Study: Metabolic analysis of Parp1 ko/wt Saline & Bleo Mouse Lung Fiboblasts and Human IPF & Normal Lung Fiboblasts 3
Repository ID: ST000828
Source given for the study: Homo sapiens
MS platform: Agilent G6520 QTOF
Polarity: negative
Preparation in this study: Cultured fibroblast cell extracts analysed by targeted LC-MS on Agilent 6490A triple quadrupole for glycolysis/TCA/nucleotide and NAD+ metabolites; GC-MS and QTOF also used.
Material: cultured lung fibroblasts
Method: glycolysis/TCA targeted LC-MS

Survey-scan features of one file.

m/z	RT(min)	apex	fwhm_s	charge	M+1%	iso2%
332.915	29.29	6.4e2	10	-	-	-
755.982	29.30	1.1e3	116	-	-	-
305.022	29.32	7.9e2	22	-	-	-
151.046	29.32	5.8e2	9	-	-	-
284.268	29.34	1.1e3	26	-	-	-
312.173	29.34	7.5e2	10	-	-	-
299.002	29.37	8.0e2	38	-	-	-
314.908	29.37	6.4e2	7	-	-	-
262.064	29.37	5.9e2	12	-	-	-
286.909	29.38	1.8e3	11	-	-	-
121.031	29.38	8.4e2	28	-	-	-
897.020	29.38	5.9e2	18	-	-	-
195.032	29.40	6.0e2	22	-	-	-
257.238	29.40	6.0e2	38	-	-	-
325.017	29.42	9.1e2	13	-	-	-
347.011	29.42	6.2e2	17	-	-	-
351.218	29.42	6.1e2	8	-	-	-
314.903	29.43	6.1e2	18	-	-	-
248.040	29.47	1.1e3	7	-	-	-
177.040	29.47	1.0e3	20	-	-	-
265.150	29.47	8.4e2	11	-	-	-
339.032	29.47	6.7e2	18	-	-	-
279.229	29.47	6.0e2	16	-	-	-
330.916	29.48	1.1e3	34	-	-	-
1005.963	29.48	1.1e3	10	-	-	-
999.030	29.48	5.8e2	14	-	-	-
269.247	29.50	6.1e2	7	-	-	-
209.935	29.53	9.2e2	20	-	-	-
691.973	29.55	1.3e3	17	-	-	-
1046.002	29.55	9.1e2	73	-	-	-
435.084	29.57	9.1e2	26	-	-	-
233.923	29.57	7.1e2	16	-	-	-
248.043	29.58	1.1e3	7	-	-	-
227.201	29.60	1.3e3	55	-	-	-
181.004	29.60	5.9e2	18	-	-	-
199.169	29.62	7.5e2	16	-	-	-
279.231	29.62	7.4e2	20	-	-	-
258.920	29.63	1.9e3	149	-	-	-
253.216	29.63	1.0e3	60	-	-	-
129.091	29.63	6.5e2	12	-	-	-
284.265	29.65	1.2e3	24	-	-	-
209.933	29.65	9.1e2	16	-	-	-
171.137	29.67	1.4e3	135	-	-	-
176.986	29.67	6.6e2	10	-	-	-
269.245	29.67	6.5e2	14	-	-	-
305.022	29.67	6.3e2	11	-	-	-
1005.972	29.68	1.2e3	64	-	-	-
271.085	29.68	7.3e2	35	-	-	-
143.105	29.70	1.0e3	9	-	-	-
174.989	29.70	7.7e2	6	-	-	-
316.059	29.72	6.3e2	15	-	-	-
177.038	29.72	6.1e2	13	-	-	-
339.032	29.72	5.8e2	10	-	-	-
336.896	29.75	8.5e2	19	-	-	-
209.067	29.75	8.0e2	19	-	-	-
325.181	29.78	7.7e2	50	-	-	-
173.956	29.80	8.8e2	19	-	-	-
129.090	29.80	7.2e2	19	-	-	-
339.030	29.87	7.0e2	24	-	-	-
174.986	29.87	6.2e2	10	-	-	-
263.051	29.88	1.0e3	53	-	-	-
271.156	29.88	8.5e2	36	-	-	-
345.086	29.88	7.9e2	31	-	-	-
1008.003	29.90	7.2e2	12	-	-	-
130.085	29.90	6.8e2	15	-	-	-
171.102	29.92	8.8e2	15	-	-	-
136.935	29.93	1.1e3	9	-	-	-
177.040	29.93	6.9e2	13	-	-	-
271.089	29.93	6.0e2	16	-	-	-
332.914	29.95	6.6e2	27	-	-	-
257.238	29.95	5.7e2	7	-	-	-
176.986	29.98	8.6e2	29	-	-	-
265.145	29.98	8.3e2	29	-	-	-
423.090	30.00	6.7e2	46	-	-	-
262.066	30.00	6.6e2	8	-	-	-
1080.008	30.00	5.9e2	144	-	-	-
241.216	30.01	1.7e3	58	-	-	-
209.068	30.01	6.7e2	22	-	-	-
234.921	30.01	6.3e2	15	-	-	-
856.978	30.03	1.1e3	96	-	-	-
325.014	30.05	8.2e2	6	-	-	-
121.032	30.10	9.9e2	55	-	-	-
174.953	30.10	8.8e2	16	-	-	-
387.018	30.10	6.2e2	32	-	-	-
982.307	30.11	8.6e2	13	-	-	-
233.923	30.13	6.1e2	6	-	-	-
279.228	30.15	6.9e2	18	-	-	-
351.221	30.15	6.0e2	51	-	-	-
325.015	30.16	7.7e2	14	-	-	-
249.972	30.20	6.6e2	59	-	-	-
281.245	30.21	1.3e3	15	-	-	-
263.055	30.21	1.1e3	14	-	-	-
129.089	30.21	9.7e2	13	-	-	-
223.020	30.21	7.9e2	15	-	-	-
316.060	30.21	7.0e2	13	-	-	-
724.481	30.21	6.2e2	20	-	-	-
1008.005	30.23	9.2e2	7	-	-	-
199.169	30.23	8.7e2	35	-	-	-
209.935	30.23	8.1e2	11	-	-	-
241.215	30.25	1.4e3	4	-	-	-
693.969	30.25	8.1e2	110	-	-	-
336.896	30.25	7.5e2	19	-	-	-
171.100	30.25	7.2e2	32	-	-	-
724.491	30.25	6.0e2	24	-	-	-
194.906	30.26	1.5e3	157	-	-	-
330.917	30.26	1.0e3	52	-	-	-
150.935	30.26	6.4e2	15	-	-	-
299.001	30.28	6.9e2	20	-	-	-
176.988	30.30	8.4e2	15	-	-	-
250.041	30.30	6.0e2	7	-	-	-
312.906	30.31	9.4e2	56	-	-	-
177.039	30.31	8.4e2	10	-	-	-
241.216	30.33	1.6e3	109	-	-	-
357.929	30.33	6.3e2	43	-	-	-
225.080	30.33	6.1e2	31	-	-	-
257.923	30.33	5.7e2	15	-	-	-
248.042	30.36	1.4e3	58	-	-	-
325.180	30.36	6.4e2	47	-	-	-
174.956	30.38	7.7e2	21	-	-	-
435.081	30.40	9.7e2	67	-	-	-
174.990	30.41	6.8e2	16	-	-	-
325.019	30.43	7.8e2	12	-	-	-
274.051	30.45	9.5e2	31	-	-	-
130.087	30.45	8.0e2	44	-	-	-
151.050	30.45	7.7e2	14	-	-	-
211.064	30.45	5.7e2	22	-	-	-
116.971	30.46	1.3e3	11	-	-	-
271.084	30.46	7.0e2	50	-	-	-
183.004	30.46	5.8e2	5	-	-	-
305.016	30.48	8.1e2	22	-	-	-
999.014	30.48	7.7e2	42	-	-	-
724.481	30.50	5.9e2	11	-	-	-
884.005	30.50	5.8e2	26	-	-	-
269.245	30.51	7.9e2	51	-	-	-
265.145	30.51	7.3e2	27	-	-	-
1008.005	30.54	7.9e2	10	-	-	-
908.057	30.58	9.3e2	7	-	-	-
234.921	30.58	8.3e2	6	-	-	-
332.920	30.58	5.9e2	12	-	-	-
271.155	30.59	8.4e2	36	-	-	-
423.092	30.59	5.9e2	37	-	-	-
281.249	30.61	1.4e3	32	-	-	-
263.052	30.61	1.2e3	47	-	-	-
151.054	30.61	8.3e2	14	-	-	-
152.933	30.61	5.9e2	15	-	-	-
176.985	30.64	6.1e2	5	-	-	-
780.028	30.66	7.8e2	9	-	-	-
796.020	30.66	7.0e2	73	-	-	-
195.906	30.66	6.5e2	7	-	-	-
725.505	30.66	6.1e2	20	-	-	-
209.070	30.68	7.4e2	10	-	-	-
174.991	30.68	6.9e2	11	-	-	-
299.004	30.68	6.4e2	20	-	-	-
249.972	30.68	5.8e2	21	-	-	-
209.931	30.69	8.5e2	10	-	-	-
347.008	30.71	6.4e2	7	-	-	-
174.953	30.73	9.6e2	24	-	-	-
262.066	30.73	6.6e2	8	-	-	-
1034.987	30.74	9.0e2	207	-	-	-
298.999	30.74	8.2e2	9	-	-	-
223.019	30.74	6.3e2	29	-	-	-
253.217	30.78	1.0e3	45	-	-	-
121.031	30.78	9.1e2	30	-	-	-
233.922	30.78	6.3e2	34	-	-	-
176.988	30.79	7.2e2	9	-	-	-
336.899	30.79	6.4e2	37	-	-	-
248.045	30.83	1.2e3	16	-	-	-
796.029	30.83	6.7e2	8	-	-	-
174.988	30.83	6.4e2	16	-	-	-
293.176	30.86	9.0e2	80	-	-	-
608.103	30.86	6.7e2	14	-	-	-
994.024	30.86	6.5e2	22	-	-	-
332.913	30.86	6.4e2	16	-	-	-
715.972	30.88	6.7e2	42	-	-	-
253.214	30.89	1.1e3	9	-	-	-
199.169	30.89	7.6e2	43	-	-	-
177.042	30.91	7.9e2	8	-	-	-
345.088	30.91	7.1e2	13	-	-	-
257.926	30.91	6.0e2	16	-	-	-
209.934	30.93	8.7e2	65	-	-	-
183.005	30.93	6.7e2	27	-	-	-
271.084	30.94	6.4e2	10	-	-	-
330.915	30.98	8.5e2	10	-	-	-
271.081	30.98	7.6e2	14	-	-	-
339.028	30.98	6.4e2	32	-	-	-
176.042	30.99	1.6e3	11	-	-	-
305.018	30.99	9.0e2	15	-	-	-
177.038	30.99	7.6e2	6	-	-	-
312.905	31.01	7.7e2	15	-	-	-
271.152	31.01	7.3e2	9	-	-	-
150.934	31.01	7.2e2	25	-	-	-
603.958	31.01	7.0e2	29	-	-	-
174.955	31.01	6.4e2	21	-	-	-
92.928	31.03	6.2e2	43	-	-	-
130.086	31.04	7.5e2	25	-	-	-
116.071	31.04	6.4e2	34	-	-	-
173.957	31.06	9.0e2	28	-	-	-
312.907	31.09	9.5e2	57	-	-	-
250.980	31.09	5.8e2	6	-	-	-
208.071	31.11	1.4e3	341	-	-	-
